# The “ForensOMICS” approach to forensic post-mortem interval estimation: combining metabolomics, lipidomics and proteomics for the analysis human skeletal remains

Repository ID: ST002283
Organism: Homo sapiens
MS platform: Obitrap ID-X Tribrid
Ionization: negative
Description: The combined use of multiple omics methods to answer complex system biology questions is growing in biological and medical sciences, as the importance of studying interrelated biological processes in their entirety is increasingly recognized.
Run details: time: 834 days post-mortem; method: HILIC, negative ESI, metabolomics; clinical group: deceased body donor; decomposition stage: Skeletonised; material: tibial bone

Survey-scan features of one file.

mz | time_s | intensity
586.495 | 480 | 8.1e4
517.298 | 480 | 6.5e4
688.571 | 480 | 4.7e4
755.351 | 480 | 4.0e4
722.435 | 480 | 3.5e4
596.524 | 481 | 2.0e5
471.382 | 481 | 6.8e4
721.434 | 481 | 3.8e4
597.427 | 481 | 1.0e5
623.450 | 481 | 9.4e4
624.448 | 481 | 9.0e4
675.531 | 481 | 7.2e4
613.514 | 481 | 4.7e4
893.609 | 481 | 4.7e4
886.575 | 481 | 4.3e4
930.776 | 481 | 3.8e4
678.532 | 481 | 3.7e4
652.511 | 482 | 1.2e5
835.552 | 482 | 6.5e4
685.560 | 482 | 6.2e4
623.535 | 482 | 5.6e4
806.577 | 482 | 5.0e4
881.542 | 482 | 8.2e4
581.524 | 483 | 1.1e5
827.586 | 483 | 6.5e4
571.495 | 483 | 5.5e4
1009.861 | 483 | 4.9e4
608.454 | 484 | 2.0e5
654.565 | 484 | 3.9e4
705.438 | 485 | 1.2e5
675.602 | 485 | 4.5e4
645.540 | 485 | 6.2e4
665.578 | 485 | 5.1e4
618.521 | 486 | 1.3e5
856.604 | 486 | 6.6e4
749.591 | 486 | 3.9e4
818.633 | 486 | 3.4e4
589.518 | 488 | 8.8e4
1164.258 | 488 | 7.7e4
1192.276 | 488 | 7.6e4
582.508 | 488 | 6.3e4
801.571 | 488 | 4.9e4
1165.256 | 488 | 9.6e4
1190.276 | 488 | 5.7e4
1163.257 | 489 | 6.0e4
912.767 | 489 | 4.5e4
395.264 | 489 | 3.7e4
608.319 | 489 | 3.4e4
710.501 | 489 | 1.4e5
664.511 | 489 | 8.7e4
635.532 | 489 | 4.0e4
640.550 | 490 | 6.5e4
551.502 | 490 | 3.5e4
730.537 | 490 | 1.1e5
756.550 | 490 | 1.0e5
626.534 | 490 | 7.9e4
631.601 | 490 | 5.3e4
616.505 | 490 | 4.9e4
821.624 | 491 | 6.1e4
762.696 | 491 | 4.2e4
630.521 | 491 | 4.2e4
945.633 | 491 | 3.4e4
744.553 | 491 | 3.4e4
698.500 | 492 | 5.1e4
631.345 | 492 | 5.0e4
899.639 | 492 | 4.7e4
658.561 | 492 | 3.5e4
574.495 | 492 | 1.9e5
601.514 | 492 | 1.1e5
550.527 | 492 | 7.4e4
962.675 | 492 | 5.9e4
617.509 | 492 | 4.2e4
498.144 | 492 | 3.8e4
652.511 | 493 | 3.4e4
599.317 | 493 | 1.2e5
959.336 | 493 | 1.1e5
1014.706 | 493 | 5.2e4
491.445 | 493 | 4.8e4
549.523 | 494 | 2.0e5
781.579 | 494 | 1.9e5
609.344 | 494 | 1.7e5
771.552 | 494 | 5.3e4
688.550 | 494 | 4.3e4
737.591 | 495 | 1.0e5
912.767 | 495 | 3.8e4
848.643 | 496 | 7.9e4
747.427 | 496 | 4.9e4
783.589 | 496 | 4.8e4
642.520 | 496 | 4.0e4
626.335 | 496 | 3.5e4
988.691 | 496 | 4.3e4
652.550 | 496 | 3.6e4
832.604 | 497 | 1.6e5
939.600 | 497 | 7.2e4
611.543 | 497 | 4.8e4
793.597 | 497 | 4.8e4
1007.589 | 497 | 3.4e4
871.612 | 498 | 1.9e5
763.608 | 498 | 1.5e5
775.573 | 498 | 1.2e5
933.582 | 498 | 3.6e4
377.299 | 498 | 3.5e4
575.539 | 499 | 1.4e5
517.461 | 499 | 3.5e4
845.629 | 499 | 5.8e4
991.631 | 500 | 1.0e5
1059.618 | 500 | 4.7e4
870.755 | 500 | 3.4e4
725.606 | 500 | 4.9e4
672.576 | 500 | 4.1e4
734.520 | 500 | 3.5e4
985.614 | 501 | 4.8e4
482.331 | 502 | 1.4e5
815.586 | 502 | 5.3e4
701.591 | 502 | 1.5e5
846.630 | 502 | 3.7e4
897.628 | 503 | 1.6e5
965.615 | 503 | 7.3e4
858.619 | 503 | 7.2e4
631.601 | 503 | 6.3e4
643.374 | 503 | 6.2e4
599.327 | 503 | 3.8e4
483.326 | 503 | 1.3e5
737.591 | 503 | 7.7e4
628.550 | 503 | 7.5e4
618.520 | 503 | 5.0e4
687.429 | 503 | 3.7e4
657.529 | 503 | 3.5e4
377.243 | 503 | 3.5e4
416.282 | 504 | 7.4e4
656.524 | 505 | 5.1e4
759.579 | 505 | 4.9e4
760.627 | 505 | 4.7e4
758.566 | 505 | 3.9e4
691.597 | 506 | 1.4e5
733.610 | 506 | 1.0e5
811.624 | 506 | 5.9e4
960.714 | 506 | 4.5e4
658.485 | 506 | 3.8e4
763.608 | 506 | 1.5e5
739.622 | 506 | 4.7e4
844.413 | 506 | 4.6e4
809.615 | 506 | 4.4e4
598.539 | 507 | 1.0e5
588.511 | 507 | 6.0e4
757.617 | 508 | 1.5e5
789.622 | 508 | 1.5e5
722.406 | 508 | 5.2e4
798.423 | 509 | 5.6e4
797.398 | 509 | 4.3e4
720.408 | 509 | 1.0e5
919.597 | 509 | 5.6e4
727.387 | 509 | 4.7e4
747.593 | 509 | 4.0e4
440.284 | 509 | 3.8e4
623.496 | 509 | 3.5e4
862.659 | 510 | 1.7e5
1034.732 | 510 | 4.9e4
661.524 | 510 | 1.3e5
641.573 | 510 | 1.1e5
733.552 | 510 | 1.0e5
668.591 | 510 | 7.8e4
760.573 | 510 | 3.8e4
767.579 | 510 | 3.6e4
926.781 | 511 | 1.3e5
674.462 | 512 | 2.0e5
637.587 | 512 | 8.1e4
741.565 | 512 | 6.8e4
776.605 | 512 | 5.6e4
704.547 | 513 | 8.6e4
800.623 | 513 | 7.5e4
676.517 | 513 | 5.7e4
623.517 | 513 | 5.0e4
918.649 | 513 | 4.7e4
1166.051 | 513 | 8.4e4
644.460 | 513 | 8.4e4
564.533 | 513 | 6.6e4
668.498 | 513 | 3.8e4
1176.081 | 513 | 3.5e4
732.552 | 514 | 7.5e4
811.568 | 514 | 4.4e4
740.498 | 514 | 3.6e4
644.537 | 515 | 9.3e4
994.594 | 515 | 9.1e4
1062.580 | 515 | 5.5e4
988.576 | 515 | 5.1e4
1056.564 | 515 | 4.1e4
626.569 | 515 | 3.9e4
654.566 | 515 | 1.6e5
740.564 | 515 | 5.0e4
689.566 | 515 | 4.7e4
848.590 | 515 | 4.5e4
875.610 | 515 | 3.4e4
827.621 | 516 | 6.5e4
763.679 | 516 | 5.3e4
852.654 | 516 | 3.7e4
676.563 | 516 | 1.7e5
749.604 | 516 | 1.2e5
622.539 | 516 | 7.2e4
826.638 | 516 | 4.5e4
660.570 | 516 | 3.6e4
875.682 | 517 | 9.0e4
703.580 | 517 | 3.8e4
652.542 | 517 | 7.1e4
645.617 | 518 | 2.0e5
679.562 | 518 | 6.1e4
911.643 | 518 | 5.6e4
923.715 | 518 | 3.9e4
662.571 | 518 | 1.2e5
914.782 | 518 | 5.2e4
653.545 | 519 | 1.7e5
750.532 | 519 | 6.7e4
769.253 | 520 | 6.5e4
949.731 | 520 | 5.8e4
677.618 | 520 | 5.6e4
356.279 | 520 | 2.0e5
885.628 | 520 | 5.6e4
730.618 | 520 | 5.5e4
775.553 | 520 | 4.2e4
893.665 | 520 | 3.4e4
668.465 | 521 | 5.5e4
695.483 | 521 | 4.5e4
944.662 | 521 | 1.4e5
678.559 | 521 | 6.4e4
430.926 | 521 | 5.0e4
830.668 | 521 | 3.7e4
866.646 | 522 | 1.7e5
688.586 | 522 | 1.1e5
1012.649 | 522 | 4.3e4
377.300 | 522 | 3.8e4
770.568 | 523 | 9.8e4
648.555 | 523 | 3.4e4
733.591 | 524 | 1.1e5
830.580 | 524 | 4.5e4
563.538 | 524 | 3.8e4
755.612 | 524 | 3.8e4
790.403 | 524 | 3.5e4
974.730 | 524 | 1.7e5
673.392 | 524 | 7.1e4
771.571 | 524 | 6.4e4
663.574 | 524 | 4.7e4
852.574 | 524 | 4.3e4
637.538 | 525 | 6.7e4
494.203 | 525 | 8.3e4
813.589 | 525 | 6.1e4
862.659 | 525 | 3.5e4
565.518 | 526 | 1.9e5
713.592 | 526 | 7.4e4
846.620 | 526 | 1.1e5
632.537 | 526 | 7.9e4
611.523 | 526 | 7.2e4
703.563 | 526 | 6.8e4
803.602 | 526 | 5.8e4
914.605 | 526 | 4.8e4
642.565 | 528 | 1.3e5
698.584 | 528 | 1.0e5
484.329 | 528 | 4.5e4
789.474 | 528 | 4.2e4
785.649 | 528 | 3.8e4
708.613 | 528 | 1.9e5
624.555 | 528 | 1.6e5
614.526 | 528 | 7.3e4
742.618 | 528 | 7.0e4
822.610 | 528 | 5.5e4
726.532 | 529 | 7.6e4
725.604 | 529 | 5.5e4
751.408 | 529 | 5.4e4
629.545 | 529 | 1.5e5
743.581 | 529 | 1.3e5
872.679 | 529 | 6.7e4
732.589 | 529 | 5.5e4
680.543 | 529 | 4.6e4
838.633 | 529 | 3.9e4
914.651 | 530 | 3.6e4
682.597 | 531 | 1.5e5
1084.708 | 531 | 1.1e5
1000.746 | 531 | 4.8e4
723.533 | 531 | 3.5e4
609.555 | 531 | 2.0e5
599.527 | 531 | 9.3e4
672.568 | 531 | 8.5e4
705.534 | 531 | 6.8e4
626.545 | 531 | 4.7e4
712.607 | 531 | 4.2e4
646.552 | 532 | 1.7e5
673.571 | 532 | 8.0e4
1152.696 | 532 | 3.5e4
1006.692 | 532 | 6.1e4
840.470 | 532 | 4.5e4
716.581 | 533 | 6.3e4
578.866 | 533 | 5.8e4
980.676 | 533 | 4.7e4
1058.693 | 534 | 1.0e5
638.570 | 534 | 4.6e4
880.662 | 536 | 1.6e5
614.526 | 536 | 1.5e5
641.545 | 536 | 5.8e4
644.537 | 536 | 4.1e4
658.552 | 536 | 1.7e5
958.677 | 536 | 6.8e4
676.562 | 536 | 6.7e4
685.571 | 536 | 5.6e4
744.633 | 536 | 5.3e4
739.536 | 536 | 3.9e4
686.591 | 537 | 1.4e5
550.497 | 537 | 4.7e4
858.574 | 537 | 4.2e4
688.562 | 537 | 3.4e4
847.643 | 538 | 1.7e5
1123.603 | 538 | 6.6e4
654.565 | 538 | 6.4e4
972.658 | 538 | 5.6e4
984.621 | 538 | 4.0e4
909.637 | 538 | 3.8e4
666.558 | 538 | 3.6e4
987.629 | 538 | 1.3e5
1061.633 | 538 | 1.2e5
1055.617 | 538 | 1.1e5
797.647 | 538 | 9.3e4
1129.620 | 538 | 7.1e4
1191.591 | 538 | 4.3e4
866.646 | 538 | 4.0e4
1051.604 | 538 | 3.8e4
874.662 | 538 | 3.4e4
612.555 | 539 | 1.4e5
876.675 | 539 | 1.7e5
915.630 | 539 | 9.6e4
676.586 | 539 | 8.3e4
931.755 | 539 | 3.6e4
761.570 | 540 | 1.2e5
1159.724 | 540 | 7.6e4
811.627 | 540 | 4.0e4
618.351 | 540 | 3.5e4
870.666 | 540 | 3.5e4
691.390 | 540 | 1.2e5
765.622 | 540 | 9.7e4
1056.732 | 540 | 6.8e4
650.571 | 540 | 5.7e4
983.617 | 540 | 5.4e4
973.662 | 540 | 4.4e4
640.542 | 540 | 3.4e4
821.628 | 541 | 1.3e5
733.564 | 541 | 1.3e5
961.613 | 541 | 1.1e5
1035.618 | 541 | 9.6e4
771.631 | 541 | 9.0e4
1029.601 | 541 | 7.4e4
600.374 | 541 | 5.5e4
1103.606 | 541 | 5.1e4
957.602 | 541 | 4.1e4
769.621 | 542 | 1.2e5
889.615 | 542 | 7.3e4
519.476 | 542 | 6.4e4
883.686 | 542 | 4.0e4
791.639 | 542 | 3.7e4
1097.589 | 542 | 3.6e4
551.539 | 543 | 1.7e5
577.554 | 543 | 7.9e4
962.620 | 543 | 5.8e4
798.601 | 543 | 1.1e5
659.633 | 543 | 8.8e4
626.571 | 543 | 6.6e4
775.485 | 543 | 5.2e4
729.623 | 544 | 8.2e4
747.607 | 544 | 6.8e4
692.576 | 544 | 4.3e4
684.612 | 544 | 1.7e5
690.578 | 544 | 9.4e4
742.618 | 544 | 4.0e4
951.747 | 546 | 1.4e5
771.669 | 547 | 1.1e5
529.460 | 547 | 8.2e4
748.617 | 547 | 4.8e4
1014.761 | 547 | 3.5e4
656.581 | 548 | 1.3e5
758.649 | 548 | 8.2e4
972.693 | 548 | 7.9e4
785.649 | 549 | 1.4e5
894.677 | 549 | 1.3e5
646.552 | 549 | 8.0e4
977.761 | 549 | 1.1e5
871.687 | 550 | 9.7e4
606.322 | 550 | 5.4e4
626.571 | 550 | 5.2e4
721.566 | 550 | 3.9e4
886.460 | 550 | 3.8e4
890.690 | 551 | 1.6e5
844.638 | 551 | 1.5e5
922.657 | 551 | 6.8e4
1036.748 | 551 | 4.9e4
696.613 | 552 | 9.1e4
686.583 | 552 | 6.9e4
670.597 | 553 | 5.4e4
1011.686 | 553 | 3.6e4
679.634 | 553 | 3.4e4
818.625 | 553 | 1.3e5
860.689 | 553 | 1.1e5
896.641 | 553 | 9.7e4
1004.721 | 553 | 8.1e4
370.242 | 553 | 4.8e4
